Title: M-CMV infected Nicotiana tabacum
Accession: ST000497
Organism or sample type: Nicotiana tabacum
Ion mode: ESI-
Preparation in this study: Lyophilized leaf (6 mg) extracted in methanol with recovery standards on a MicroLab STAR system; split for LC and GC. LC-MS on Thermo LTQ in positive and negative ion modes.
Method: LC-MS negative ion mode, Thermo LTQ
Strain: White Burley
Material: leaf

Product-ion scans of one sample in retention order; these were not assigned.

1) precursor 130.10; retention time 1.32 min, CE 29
MZ | 129.95 | 84.74 | 56.91 | 112.96
rel. int. | 100 | 2 | 1 | 1

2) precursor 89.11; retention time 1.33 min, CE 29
MZ | 88.84 | 70.88 | 75.94
rel. int. | 100 | 1 | 1

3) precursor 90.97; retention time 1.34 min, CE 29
MZ | 70.93
rel. int. | 100

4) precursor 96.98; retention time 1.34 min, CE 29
MZ | 96.73 | 52.61
rel. int. | 100 | 3

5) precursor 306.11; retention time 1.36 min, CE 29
MZ | 189.98 | 188.87 | 260.93 | 287.05 | 190.94 | 114.86 | 288.04
rel. int. | 100 | 19 | 13 | 11 | 8 | 4 | 4

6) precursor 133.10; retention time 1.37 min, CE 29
MZ | 132.93 | 131.91
rel. int. | 100 | 1

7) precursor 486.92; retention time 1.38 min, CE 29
MZ | 243.10 | 199.91
rel. int. | 100 | 3

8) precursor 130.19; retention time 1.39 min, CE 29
MZ | 129.80 | 85.91 | 100.93 | 112.90 | 96.92 | 71.04 | 98.97 | 88.12
rel. int. | 100 | 1 | 1 | 1 | 1 | 1 | 1 | 1

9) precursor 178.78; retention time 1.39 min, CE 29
MZ | 132.88 | 134.74 | 160.96 | 143.01 | 118.74 | 88.83 | 148.74 | 130.89 | 132.24 | 112.82
rel. int. | 100 | 77 | 31 | 15 | 13 | 9 | 5 | 4 | 4 | 3

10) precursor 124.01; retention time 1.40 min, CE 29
MZ | 61.69 | 79.79 | 123.82 | 79.15 | 104.90
rel. int. | 100 | 60 | 19 | 18 | 5

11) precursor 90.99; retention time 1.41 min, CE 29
MZ | 90.73 | 75.93 | 76.93
rel. int. | 100 | 1 | 1

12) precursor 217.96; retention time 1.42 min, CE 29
MZ | 87.74 | 145.95
rel. int. | 100 | 7

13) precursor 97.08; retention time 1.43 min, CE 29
MZ | 96.69 | 52.55
rel. int. | 100 | 3

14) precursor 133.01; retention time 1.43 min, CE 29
MZ | 132.91 | 131.86
rel. int. | 100 | 1

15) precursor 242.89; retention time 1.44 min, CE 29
MZ | 170.90 | 162.96 | 96.74 | 199.99
rel. int. | 100 | 94 | 7 | 5

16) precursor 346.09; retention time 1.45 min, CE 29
MZ | 210.99 | 212.04
rel. int. | 100 | 4

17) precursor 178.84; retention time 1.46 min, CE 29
MZ | 134.78 | 133.02 | 160.90 | 142.83 | 88.73 | 118.80 | 130.85 | 148.84 | 112.86 | 86.67 | 150.03 | 127.79 | 116.83
rel. int. | 100 | 43 | 43 | 25 | 17 | 13 | 6 | 5 | 5 | 5 | 4 | 3 | 3

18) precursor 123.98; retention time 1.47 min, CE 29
MZ | 61.71 | 79.62 | 123.81 | 104.84 | 103.95
rel. int. | 100 | 79 | 21 | 8 | 5

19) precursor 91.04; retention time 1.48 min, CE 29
MZ | 90.64 | 60.95
rel. int. | 100 | 1

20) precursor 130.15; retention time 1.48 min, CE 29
MZ | 129.84 | 84.95 | 112.93
rel. int. | 100 | 1 | 1

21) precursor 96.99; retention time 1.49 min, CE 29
MZ | 96.70 | 52.67 | 78.98
rel. int. | 100 | 3 | 1

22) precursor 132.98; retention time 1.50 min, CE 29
MZ | 132.85 | 114.87
rel. int. | 100 | 1

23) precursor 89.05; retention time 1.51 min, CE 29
MZ | 88.84 | 74.74
rel. int. | 100 | 1

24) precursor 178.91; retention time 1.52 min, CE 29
MZ | 134.70 | 160.78 | 133.03 | 142.82 | 88.73 | 118.85 | 148.92 | 130.80 | 116.91 | 158.76 | 100.90 | 112.86 | 149.97 | 86.84
rel. int. | 100 | 52 | 36 | 23 | 17 | 15 | 7 | 6 | 5 | 5 | 4 | 4 | 4 | 4

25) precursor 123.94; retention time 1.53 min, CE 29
MZ | 61.76 | 79.76 | 123.81 | 79.03 | 104.87 | 105.70
rel. int. | 100 | 66 | 20 | 16 | 10 | 4

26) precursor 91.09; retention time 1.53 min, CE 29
MZ | 88.96 | 62.98 | 79.04
rel. int. | 100 | 21 | 17

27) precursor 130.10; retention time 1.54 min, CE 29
MZ | 129.92 | 84.67 | 56.81 | 112.84 | 85.80 | 110.88 | 82.87
rel. int. | 100 | 3 | 2 | 1 | 1 | 1 | 1

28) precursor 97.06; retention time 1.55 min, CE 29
MZ | 96.76 | 52.77
rel. int. | 100 | 4

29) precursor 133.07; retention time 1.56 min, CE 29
MZ | 132.94 | 114.92
rel. int. | 100 | 1

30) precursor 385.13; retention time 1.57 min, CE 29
MZ | 222.94
rel. int. | 100

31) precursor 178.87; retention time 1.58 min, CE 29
MZ | 134.86 | 160.96 | 132.95 | 142.90 | 88.74 | 134.24 | 118.84 | 148.78 | 100.68 | 86.67 | 112.82 | 106.60 | 130.90 | 116.81 | 140.88
rel. int. | 100 | 66 | 35 | 34 | 25 | 22 | 21 | 9 | 6 | 6 | 6 | 5 | 4 | 4 | 3

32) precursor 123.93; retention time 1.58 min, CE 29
MZ | 61.72 | 79.65 | 123.75 | 78.93 | 104.85 | 103.61 | 91.83
rel. int. | 100 | 62 | 19 | 11 | 10 | 5 | 4

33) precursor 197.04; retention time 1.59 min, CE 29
MZ | 61.66
rel. int. | 100

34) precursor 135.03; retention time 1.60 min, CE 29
MZ | 133.89 | 134.91
rel. int. | 100 | 7

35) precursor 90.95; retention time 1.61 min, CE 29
MZ | 90.85 | 89.93
rel. int. | 100 | 14

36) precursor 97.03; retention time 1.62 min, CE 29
MZ | 96.79 | 52.69
rel. int. | 100 | 3

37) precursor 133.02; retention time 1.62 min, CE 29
MZ | 132.89 | 114.83
rel. int. | 100 | 1

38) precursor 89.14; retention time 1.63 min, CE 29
MZ | 88.87 | 74.83
rel. int. | 100 | 1

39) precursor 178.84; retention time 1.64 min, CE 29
MZ | 134.66 | 160.98 | 142.88 | 132.93 | 88.91 | 118.77 | 112.70 | 148.91 | 130.94 | 86.90 | 160.38 | 106.60 | 116.86 | 158.82 | 179.11
rel. int. | 100 | 61 | 36 | 29 | 25 | 19 | 8 | 7 | 7 | 7 | 6 | 4 | 4 | 4 | 3

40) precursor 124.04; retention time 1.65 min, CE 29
MZ | 61.72 | 79.62 | 123.87 | 104.88 | 105.91 | 103.92
rel. int. | 100 | 84 | 22 | 13 | 4 | 4

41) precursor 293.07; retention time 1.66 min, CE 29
MZ | 130.87 | 172.95 | 112.78 | 131.81 | 118.82 | 100.90
rel. int. | 100 | 8 | 6 | 5 | 4 | 3

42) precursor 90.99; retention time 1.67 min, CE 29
MZ | 90.69 | 72.93
rel. int. | 100 | 1

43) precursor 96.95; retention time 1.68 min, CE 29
MZ | 96.63 | 52.76
rel. int. | 100 | 3

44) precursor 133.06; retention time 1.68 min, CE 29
MZ | 132.98 | 114.86
rel. int. | 100 | 1

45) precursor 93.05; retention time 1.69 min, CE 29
MZ | 92.83 | 91.75
rel. int. | 100 | 6

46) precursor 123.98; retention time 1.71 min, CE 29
MZ | 61.74 | 79.60 | 123.96 | 104.86 | 103.94
rel. int. | 100 | 80 | 26 | 9 | 3

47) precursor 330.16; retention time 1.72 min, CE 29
MZ | 312.04 | 313.21
rel. int. | 100 | 12

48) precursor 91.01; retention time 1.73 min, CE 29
MZ | 90.75 | 76.95 | 59.91 | 76.00
rel. int. | 100 | 1 | 1 | 1

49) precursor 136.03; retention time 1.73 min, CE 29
MZ | 135.92 | 90.83 | 116.75 | 105.90
rel. int. | 100 | 1 | 1 | 1

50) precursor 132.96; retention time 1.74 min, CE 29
MZ | 132.87 | 114.88
rel. int. | 100 | 2

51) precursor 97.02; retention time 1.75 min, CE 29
MZ | 96.80 | 52.72
rel. int. | 100 | 3

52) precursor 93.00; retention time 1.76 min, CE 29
MZ | 92.66
rel. int. | 100

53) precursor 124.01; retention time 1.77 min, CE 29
MZ | 61.75 | 79.65 | 123.81 | 104.74
rel. int. | 100 | 81 | 20 | 10

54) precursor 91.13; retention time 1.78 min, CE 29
MZ | 90.67 | 89.71
rel. int. | 100 | 8

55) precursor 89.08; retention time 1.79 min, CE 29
MZ | 88.78 | 74.84 | 76.00
rel. int. | 100 | 1 | 1

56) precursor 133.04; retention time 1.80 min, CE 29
MZ | 132.99 | 114.83
rel. int. | 100 | 2

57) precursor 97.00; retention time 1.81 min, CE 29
MZ | 96.73 | 52.63
rel. int. | 100 | 4

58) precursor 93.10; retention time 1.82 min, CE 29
MZ | 92.77
rel. int. | 100

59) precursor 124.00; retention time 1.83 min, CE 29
MZ | 61.61 | 79.70 | 123.94 | 79.10 | 104.85 | 103.99
rel. int. | 100 | 66 | 30 | 14 | 10 | 5

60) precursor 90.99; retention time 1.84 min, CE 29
MZ | 90.82 | 70.95 | 75.94
rel. int. | 100 | 1 | 1

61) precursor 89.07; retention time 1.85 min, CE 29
MZ | 88.81 | 76.92
rel. int. | 100 | 1

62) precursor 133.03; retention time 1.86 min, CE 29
MZ | 132.95 | 114.83
rel. int. | 100 | 2

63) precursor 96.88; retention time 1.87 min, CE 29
MZ | 96.65 | 52.76
rel. int. | 100 | 3
